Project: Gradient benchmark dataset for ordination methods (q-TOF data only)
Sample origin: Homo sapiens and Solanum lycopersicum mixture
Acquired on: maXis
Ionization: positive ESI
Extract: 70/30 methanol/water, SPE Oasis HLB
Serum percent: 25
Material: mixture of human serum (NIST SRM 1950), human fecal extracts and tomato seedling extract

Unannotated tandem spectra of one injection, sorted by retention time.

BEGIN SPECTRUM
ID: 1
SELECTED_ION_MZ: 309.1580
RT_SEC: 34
mass  INTENSITY
129.028  23
145.029  11
150.064  9
151.041  19
156.075  9
178.039  11
178.079  9
179.075  8
181.049  58
182.055  13
185.056  9
188.118  10
207.083  12
225.076  71
231.066  40
232.065  10
242.057  16
260.070  27
263.066  9
275.092  100
276.096  28
307.162  10
END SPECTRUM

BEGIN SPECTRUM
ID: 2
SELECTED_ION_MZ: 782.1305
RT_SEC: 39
mass  INTENSITY
144.082  100
145.086  11
161.110  9
622.029  20
END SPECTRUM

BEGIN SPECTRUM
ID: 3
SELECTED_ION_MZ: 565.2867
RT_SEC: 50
mass  INTENSITY
107.053  11
108.052  4
119.048  7
139.041  8
147.046  19
151.041  4
161.063  3
167.039  4
179.034  4
187.076  4
189.052  7
231.071  4
239.057  4
255.068  6
257.045  6
259.058  3
273.074  10
275.056  9
276.055  3
287.061  9
291.091  3
565.285  100
END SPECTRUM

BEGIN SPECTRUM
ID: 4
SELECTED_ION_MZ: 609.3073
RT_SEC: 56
mass  INTENSITY
163.035  6
240.104  5
267.008  4
303.051  27
308.991  4
332.128  4
592.395  6
609.305  100
END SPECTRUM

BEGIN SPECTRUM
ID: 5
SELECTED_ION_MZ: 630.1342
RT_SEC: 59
mass  INTENSITY
177.008  6
201.006  9
203.024  6
205.013  5
218.034  4
219.019  10
237.028  6
245.035  5
269.029  4
303.049  68
304.056  6
324.028  13
325.029  24
331.099  100
332.104  8
377.009  15
378.011  7
395.022  17
419.027  11
487.043  5
487.080  5
503.054  7
END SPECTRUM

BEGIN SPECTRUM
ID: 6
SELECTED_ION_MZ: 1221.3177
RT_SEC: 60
mass  INTENSITY
303.050  100
304.054  20
465.100  11
END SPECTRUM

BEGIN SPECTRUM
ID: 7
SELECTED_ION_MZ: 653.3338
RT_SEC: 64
mass  INTENSITY
149.067  4
479.145  5
602.021  9
622.030  11
653.336  100
END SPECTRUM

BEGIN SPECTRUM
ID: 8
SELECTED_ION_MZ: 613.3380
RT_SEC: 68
mass  INTENSITY
285.072  3
302.949  3
303.048  20
304.055  8
337.197  3
613.339  100
END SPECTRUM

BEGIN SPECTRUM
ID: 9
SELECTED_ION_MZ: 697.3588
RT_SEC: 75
mass  INTENSITY
249.034  6
294.115  5
540.008  9
622.015  13
697.361  100
END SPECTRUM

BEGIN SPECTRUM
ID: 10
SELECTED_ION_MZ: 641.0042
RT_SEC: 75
mass  INTENSITY
120.084  6
304.047  5
332.946  9
337.222  5
415.972  11
435.986  5
455.992  10
477.981  5
518.003  12
538.008  6
540.010  6
562.016  10
582.018  13
602.025  100
603.029  21
605.042  6
619.979  8
637.973  9
640.998  5
END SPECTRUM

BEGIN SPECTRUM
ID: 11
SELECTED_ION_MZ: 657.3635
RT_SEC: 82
mass  INTENSITY
323.094  3
356.219  3
602.029  3
657.366  100
END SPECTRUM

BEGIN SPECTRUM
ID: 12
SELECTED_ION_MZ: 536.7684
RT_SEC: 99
mass  INTENSITY
85.029  5
107.083  5
112.078  50
113.084  7
127.038  4
145.048  13
161.133  5
229.070  4
253.196  7
329.090  5
414.294  5
414.337  47
415.344  19
456.191  4
462.240  4
527.761  100
528.265  38
528.767  25
529.280  6
END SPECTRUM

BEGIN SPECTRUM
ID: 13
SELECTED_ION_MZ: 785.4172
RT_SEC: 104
mass  INTENSITY
99.043  6
155.049  5
327.154  6
331.083  22
430.141  6
432.025  5
446.088  6
463.142  9
785.421  100
END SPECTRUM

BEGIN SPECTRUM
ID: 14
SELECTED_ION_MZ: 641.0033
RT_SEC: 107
mass  INTENSITY
339.224  7
455.980  6
518.009  5
520.003  4
538.006  10
542.006  8
582.019  9
601.935  4
602.024  100
603.017  12
619.963  8
637.984  5
638.969  5
640.998  5
END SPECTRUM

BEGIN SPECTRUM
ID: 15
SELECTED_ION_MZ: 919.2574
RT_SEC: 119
mass  INTENSITY
145.030  5
149.026  4
167.037  5
177.056  50
178.060  4
245.079  9
291.091  15
292.093  11
303.006  8
303.050  100
304.061  10
305.059  4
END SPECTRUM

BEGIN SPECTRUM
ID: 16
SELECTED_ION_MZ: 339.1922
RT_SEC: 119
mass  INTENSITY
96.087  6
107.042  5
108.085  4
124.073  8
133.076  5
136.077  66
137.081  6
164.071  100
165.077  17
181.048  6
182.079  6
207.049  5
226.026  4
END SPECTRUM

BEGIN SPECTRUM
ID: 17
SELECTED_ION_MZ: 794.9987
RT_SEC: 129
mass  INTENSITY
110.073  62
120.078  8
195.069  7
263.140  100
264.139  11
270.097  8
310.139  13
311.141  15
312.155  11
372.167  10
382.180  8
400.193  13
415.210  8
421.178  9
443.208  9
492.221  20
520.255  8
602.033  14
622.027  11
709.921  11
711.933  17
729.932  21
END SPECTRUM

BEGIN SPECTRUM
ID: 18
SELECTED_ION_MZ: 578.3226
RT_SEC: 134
mass  INTENSITY
161.134  54
169.101  9
222.109  8
245.050  7
253.218  7
255.174  10
255.211  100
256.213  36
261.133  8
273.224  20
305.156  8
339.220  10
349.189  21
363.091  7
414.346  7
435.273  15
479.249  7
505.089  7
558.370  7
560.390  39
561.404  15
576.388  39
END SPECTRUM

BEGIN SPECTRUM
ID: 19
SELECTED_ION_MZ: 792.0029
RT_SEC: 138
mass  INTENSITY
110.071  40
155.083  15
183.081  11
185.089  9
209.114  7
263.140  100
264.146  29
283.142  7
310.140  12
311.142  22
312.148  7
332.131  7
350.141  9
367.164  9
382.181  10
395.170  7
421.179  8
443.200  7
464.213  11
492.210  11
655.282  11
729.927  14
END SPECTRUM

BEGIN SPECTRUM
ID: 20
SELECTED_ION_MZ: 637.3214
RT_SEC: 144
mass  INTENSITY
343.164  38
344.173  100
345.176  27
469.255  18
512.239  11
513.238  6
602.025  12
637.318  35
END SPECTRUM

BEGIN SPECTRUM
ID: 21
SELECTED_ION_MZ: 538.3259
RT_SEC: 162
mass  INTENSITY
85.029  10
97.029  9
98.098  6
114.091  7
127.038  25
135.087  7
145.048  28
147.115  10
161.130  13
162.058  7
168.108  6
177.115  7
180.100  10
188.074  6
189.126  9
255.212  11
256.217  11
271.208  9
273.225  17
416.353  100
417.345  18
END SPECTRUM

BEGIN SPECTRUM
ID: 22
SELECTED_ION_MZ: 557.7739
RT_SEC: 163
mass  INTENSITY
145.050  5
149.097  13
161.133  12
163.112  7
255.211  8
273.222  5
414.336  10
435.274  5
457.206  60
457.707  29
458.209  9
474.358  7
513.250  7
518.759  10
519.255  13
519.755  7
527.763  100
528.265  57
528.767  21
529.268  6
548.769  5
557.774  18
END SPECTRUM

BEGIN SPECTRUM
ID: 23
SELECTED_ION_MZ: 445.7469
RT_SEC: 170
mass  INTENSITY
128.072  7
161.135  7
255.211  7
273.224  6
398.344  26
399.340  8
428.316  12
430.331  100
431.332  9
445.749  9
END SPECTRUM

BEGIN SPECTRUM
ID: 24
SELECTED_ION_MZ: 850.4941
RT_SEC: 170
mass  INTENSITY
850.257  1
850.494  100
END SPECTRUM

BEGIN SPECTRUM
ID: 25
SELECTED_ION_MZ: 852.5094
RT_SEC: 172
mass  INTENSITY
850.495  2
852.510  100
END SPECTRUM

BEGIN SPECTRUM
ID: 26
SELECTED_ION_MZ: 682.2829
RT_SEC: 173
mass  INTENSITY
147.045  10
175.042  4
177.056  5
179.070  13
207.066  31
208.071  5
221.082  100
222.084  11
623.210  6
END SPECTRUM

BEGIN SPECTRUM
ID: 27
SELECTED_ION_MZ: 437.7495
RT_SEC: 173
mass  INTENSITY
93.061  29
97.032  28
139.033  27
161.121  33
186.087  40
214.889  24
232.106  24
257.154  26
321.129  53
336.938  25
337.201  24
398.349  100
416.352  95
END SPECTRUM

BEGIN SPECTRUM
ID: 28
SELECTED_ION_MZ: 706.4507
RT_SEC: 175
mass  INTENSITY
149.064  1
242.079  1
253.134  1
277.062  1
416.353  1
602.022  1
644.013  1
704.303  1
704.440  4
706.449  100
END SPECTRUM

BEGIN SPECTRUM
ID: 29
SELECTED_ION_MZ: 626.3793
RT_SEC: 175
mass  INTENSITY
133.085  5
344.172  11
468.248  21
469.248  4
477.991  4
478.990  5
541.009  12
593.329  14
594.335  6
623.032  100
624.033  32
END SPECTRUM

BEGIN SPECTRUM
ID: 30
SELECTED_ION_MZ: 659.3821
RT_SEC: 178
mass  INTENSITY
89.060  20
133.086  100
134.089  13
144.077  10
161.117  7
166.089  12
177.112  65
178.114  7
188.107  6
199.099  6
221.138  17
222.142  9
283.174  11
287.149  8
331.167  7
393.200  6
437.232  6
595.317  8
595.346  7
602.026  6
611.321  9
639.337  6
END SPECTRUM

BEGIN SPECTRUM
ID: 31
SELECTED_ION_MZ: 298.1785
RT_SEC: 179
mass  INTENSITY
124.075  14
126.092  24
148.076  14
152.071  34
160.076  13
166.085  59
178.084  42
180.102  26
197.108  11
198.113  16
199.121  11
211.122  27
212.130  22
213.137  52
225.138  31
226.143  19
227.153  17
270.132  20
271.143  19
272.150  33
285.158  100
286.161  20
END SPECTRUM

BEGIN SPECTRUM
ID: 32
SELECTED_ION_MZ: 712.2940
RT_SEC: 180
mass  INTENSITY
147.045  7
175.037  4
179.071  7
207.065  19
251.090  100
252.093  16
403.137  6
712.297  5
END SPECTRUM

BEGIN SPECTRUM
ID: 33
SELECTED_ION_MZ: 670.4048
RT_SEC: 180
mass  INTENSITY
89.059  19
113.060  6
117.090  5
120.081  6
124.080  5
131.067  6
132.070  6
133.086  100
134.093  5
146.099  5
159.100  5
175.094  10
177.111  33
221.138  12
239.145  6
299.129  5
327.130  5
356.076  5
508.206  8
539.991  5
602.011  9
622.016  11
END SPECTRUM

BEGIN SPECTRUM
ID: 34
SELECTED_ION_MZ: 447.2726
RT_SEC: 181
mass  INTENSITY
89.059  17
117.089  4
128.068  11
133.087  24
177.114  12
255.208  5
273.216  10
325.145  5
430.328  100
431.329  25
432.328  6
END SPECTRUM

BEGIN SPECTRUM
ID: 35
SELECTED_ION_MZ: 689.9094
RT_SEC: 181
mass  INTENSITY
89.058  16
133.085  100
144.076  13
164.098  6
166.087  12
177.113  55
178.112  6
210.110  9
221.137  34
265.164  15
269.929  6
283.175  22
419.228  7
436.213  6
523.272  7
539.997  18
567.285  6
595.337  5
602.016  25
622.023  7
626.967  6
688.279  6
END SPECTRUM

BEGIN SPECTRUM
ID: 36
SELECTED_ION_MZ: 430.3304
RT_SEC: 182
mass  INTENSITY
100.073  3
110.058  1
116.069  1
128.070  24
129.075  2
135.117  2
140.107  5
147.119  1
156.103  2
161.132  4
255.210  6
273.221  7
412.321  2
413.300  1
430.327  100
END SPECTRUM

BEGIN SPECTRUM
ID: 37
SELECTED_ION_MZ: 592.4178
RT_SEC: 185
mass  INTENSITY
128.106  3
138.127  4
140.143  2
159.117  3
161.131  3
166.082  3
206.116  3
255.211  10
256.214  3
273.219  2
299.138  4
299.175  3
300.143  2
311.186  2
345.176  14
467.225  2
470.261  18
471.267  2
574.405  13
575.400  7
576.395  3
592.415  100
END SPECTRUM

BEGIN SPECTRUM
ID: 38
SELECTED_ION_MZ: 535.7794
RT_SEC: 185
mass  INTENSITY
127.042  5
138.130  7
142.068  6
145.049  8
185.042  5
188.074  37
189.078  8
293.955  20
300.996  6
301.978  18
302.987  100
303.988  22
304.986  7
309.081  5
319.992  21
347.964  5
348.975  50
349.972  5
412.356  5
431.368  5
526.774  6
535.776  19
END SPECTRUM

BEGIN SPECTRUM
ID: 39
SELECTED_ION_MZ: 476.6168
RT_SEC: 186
mass  INTENSITY
80.055  9
87.041  9
89.060  38
115.074  7
130.044  6
131.073  7
133.086  100
134.089  12
177.111  55
182.058  6
221.088  7
221.131  9
226.036  6
233.072  6
239.145  9
283.170  6
321.112  8
322.075  9
339.218  8
393.190  7
455.188  5
460.371  8
END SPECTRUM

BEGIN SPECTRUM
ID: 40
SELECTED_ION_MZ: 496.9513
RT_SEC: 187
mass  INTENSITY
89.060  38
133.085  90
166.088  15
177.111  100
181.039  14
188.103  20
205.012  16
207.047  26
218.096  16
221.140  49
233.069  37
240.112  23
251.076  52
277.090  35
283.176  30
284.139  15
321.119  28
349.187  14
398.337  40
416.345  32
481.246  17
END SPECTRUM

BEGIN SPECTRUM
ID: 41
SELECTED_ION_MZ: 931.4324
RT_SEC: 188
mass  INTENSITY
123.044  5
147.047  11
219.147  36
222.113  33
223.116  7
291.168  16
292.169  9
293.095  11
293.184  45
294.191  6
439.263  20
440.265  13
457.279  11
458.273  7
512.268  6
603.312  6
621.319  25
622.329  11
639.332  67
640.334  16
641.335  9
931.426  100
END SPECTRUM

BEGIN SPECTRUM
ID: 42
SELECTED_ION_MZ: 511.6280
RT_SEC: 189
mass  INTENSITY
89.060  31
133.086  100
144.078  26
166.093  22
174.074  25
177.112  55
188.104  31
196.087  19
199.094  12
207.056  15
218.098  18
221.138  38
232.130  15
233.069  14
240.113  17
251.080  26
277.094  23
283.171  13
321.119  12
END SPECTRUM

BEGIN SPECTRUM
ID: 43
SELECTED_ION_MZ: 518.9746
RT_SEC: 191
mass  INTENSITY
89.061  19
102.069  12
133.085  100
134.089  8
152.055  9
174.074  17
177.112  93
178.118  10
199.092  14
221.138  35
251.081  12
283.172  18
287.145  10
303.144  9
305.153  12
309.189  9
331.170  12
349.181  13
391.187  8
393.204  15
437.229  13
481.259  15
END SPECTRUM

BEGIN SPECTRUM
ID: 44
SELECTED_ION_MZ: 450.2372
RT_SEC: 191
mass  INTENSITY
310.128  6
325.153  100
326.156  15
430.329  12
431.336  5
END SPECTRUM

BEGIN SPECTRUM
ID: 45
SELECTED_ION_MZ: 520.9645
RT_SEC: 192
mass  INTENSITY
89.058  14
102.069  12
131.073  12
133.086  70
144.071  11
175.098  11
177.111  100
178.112  10
207.055  13
218.096  11
221.138  30
236.108  11
243.120  16
251.077  11
283.172  15
375.204  19
391.193  11
393.205  11
435.216  14
437.226  11
463.247  11
481.253  14
END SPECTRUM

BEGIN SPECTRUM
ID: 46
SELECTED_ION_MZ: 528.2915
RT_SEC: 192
mass  INTENSITY
87.043  22
89.059  22
133.085  86
166.088  18
177.111  100
178.116  11
197.080  20
221.135  26
233.070  17
251.079  34
277.093  22
283.177  14
305.155  11
349.176  19
375.206  12
393.206  13
435.225  12
481.263  19
525.278  14
525.947  24
526.284  21
528.293  16
END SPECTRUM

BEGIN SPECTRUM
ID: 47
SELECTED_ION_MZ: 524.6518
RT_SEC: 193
mass  INTENSITY
80.055  9
89.060  18
131.068  6
133.087  100
144.080  9
177.111  77
199.091  6
221.139  16
243.122  7
251.084  6
265.163  8
277.095  15
283.169  14
294.113  6
309.195  7
375.193  8
391.192  6
393.213  10
419.219  11
463.252  8
479.240  9
481.256  15
END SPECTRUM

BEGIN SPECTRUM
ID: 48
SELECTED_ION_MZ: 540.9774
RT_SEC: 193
mass  INTENSITY
89.059  27
133.085  91
134.089  12
144.076  48
166.091  33
177.112  100
188.100  41
196.084  15
207.054  14
210.113  24
218.101  19
221.137  39
233.068  22
251.081  22
277.093  20
283.174  18
321.120  13
375.193  15
437.234  12
END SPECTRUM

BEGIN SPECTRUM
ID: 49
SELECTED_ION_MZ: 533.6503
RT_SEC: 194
mass  INTENSITY
89.059  22
117.093  8
131.069  10
133.085  100
144.078  21
152.061  8
166.092  10
174.073  12
177.112  91
178.116  10
196.086  14
221.138  25
233.071  8
277.093  10
283.172  22
347.166  9
375.193  10
393.205  9
437.227  11
479.245  9
481.260  8
525.282  25
END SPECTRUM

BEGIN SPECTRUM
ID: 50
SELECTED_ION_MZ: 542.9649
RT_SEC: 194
mass  INTENSITY
89.058  30
133.086  89
144.078  43
163.028  13
166.089  28
177.111  100
178.116  10
182.061  13
188.103  26
210.117  19
221.140  27
233.068  13
251.082  11
265.164  11
283.171  23
298.169  13
391.193  13
421.231  16
525.286  23
540.619  46
541.301  19
542.963  92
END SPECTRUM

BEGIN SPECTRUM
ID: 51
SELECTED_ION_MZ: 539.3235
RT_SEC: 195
mass  INTENSITY
89.058  38
102.070  11
117.090  11
131.068  15
133.087  100
144.076  24
146.089  11
177.112  78
196.087  12
199.092  11
221.136  19
233.068  10
239.148  10
243.119  11
251.078  16
283.171  25
321.122  11
349.181  10
375.195  10
419.221  14
481.259  15
525.287  15
END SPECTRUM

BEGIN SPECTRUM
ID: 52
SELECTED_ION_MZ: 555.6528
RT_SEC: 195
mass  INTENSITY
89.060  17
133.086  100
144.077  43
166.089  21
174.070  13
177.113  100
178.117  13
188.102  41
210.116  22
218.101  21
221.138  32
232.128  23
283.175  15
419.225  13
525.289  14
END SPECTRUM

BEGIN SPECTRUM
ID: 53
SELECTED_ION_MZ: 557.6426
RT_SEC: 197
mass  INTENSITY
89.060  37
102.068  12
133.086  100
144.078  25
166.089  13
168.107  9
177.112  64
178.117  10
199.093  11
207.051  8
221.136  20
251.080  15
283.174  21
287.146  9
393.204  8
479.237  8
481.258  13
525.287  11
551.304  9
555.301  14
555.635  9
557.638  36
END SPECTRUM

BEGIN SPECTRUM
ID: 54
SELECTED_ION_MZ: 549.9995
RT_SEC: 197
mass  INTENSITY
87.043  11
89.059  43
90.063  5
102.066  12
113.061  4
133.086  100
134.091  13
159.102  4
177.113  69
178.119  5
203.125  9
221.136  13
239.149  6
283.173  7
298.186  4
299.198  14
321.111  4
347.159  5
422.234  6
437.238  5
481.257  6
525.287  5
END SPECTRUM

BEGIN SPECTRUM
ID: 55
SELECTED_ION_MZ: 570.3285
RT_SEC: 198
mass  INTENSITY
89.059  12
102.067  12
131.070  12
133.086  85
144.077  46
166.090  36
177.113  100
188.104  41
196.083  12
210.117  24
221.138  23
232.131  15
240.112  12
262.122  10
283.174  13
437.229  10
END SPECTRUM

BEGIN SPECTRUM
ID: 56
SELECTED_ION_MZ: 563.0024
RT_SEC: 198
mass  INTENSITY
89.059  41
133.086  100
144.076  19
152.059  6
166.089  19
174.075  13
177.111  80
178.117  13
188.102  10
199.096  7
221.139  41
239.149  9
243.117  8
283.173  12
287.142  10
349.186  8
375.191  8
393.210  13
419.221  7
437.229  9
481.259  12
525.289  6
END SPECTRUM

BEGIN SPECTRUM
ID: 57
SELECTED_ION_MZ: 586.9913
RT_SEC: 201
mass  INTENSITY
89.060  26
133.086  100
134.091  15
144.078  20
160.048  9
166.090  32
177.110  85
188.105  15
207.054  10
210.120  14
212.135  10
221.138  21
283.178  12
331.173  12
475.992  17
481.257  10
558.011  56
559.019  15
567.299  12
569.314  11
571.302  8
586.991  21
END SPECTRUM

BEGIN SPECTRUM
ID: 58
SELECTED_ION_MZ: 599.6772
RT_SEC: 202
mass  INTENSITY
89.061  19
133.086  100
144.076  47
166.089  30
177.113  79
188.103  35
196.085  10
199.094  15
210.116  30
221.137  42
232.129  22
283.174  13
287.145  14
309.190  10
375.199  12
END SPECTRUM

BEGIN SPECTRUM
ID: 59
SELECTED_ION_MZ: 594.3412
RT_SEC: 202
mass  INTENSITY
89.059  17
131.071  12
133.085  100
144.079  14
166.088  11
177.112  55
178.114  10
188.103  11
221.137  35
283.174  20
300.182  17
349.178  9
375.201  9
391.197  10
393.211  10
419.220  9
435.221  10
470.261  11
479.242  16
481.263  10
525.279  10
569.311  13
END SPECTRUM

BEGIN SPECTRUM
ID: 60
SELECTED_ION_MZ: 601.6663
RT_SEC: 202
mass  INTENSITY
89.058  16
133.086  68
144.078  42
166.091  27
175.095  10
177.110  75
182.058  10
188.102  39
207.053  9
210.116  32
221.138  33
232.128  15
283.172  16
331.170  13
375.199  9
419.219  10
481.267  10
599.326  28
599.662  16
599.994  12
601.664  100
END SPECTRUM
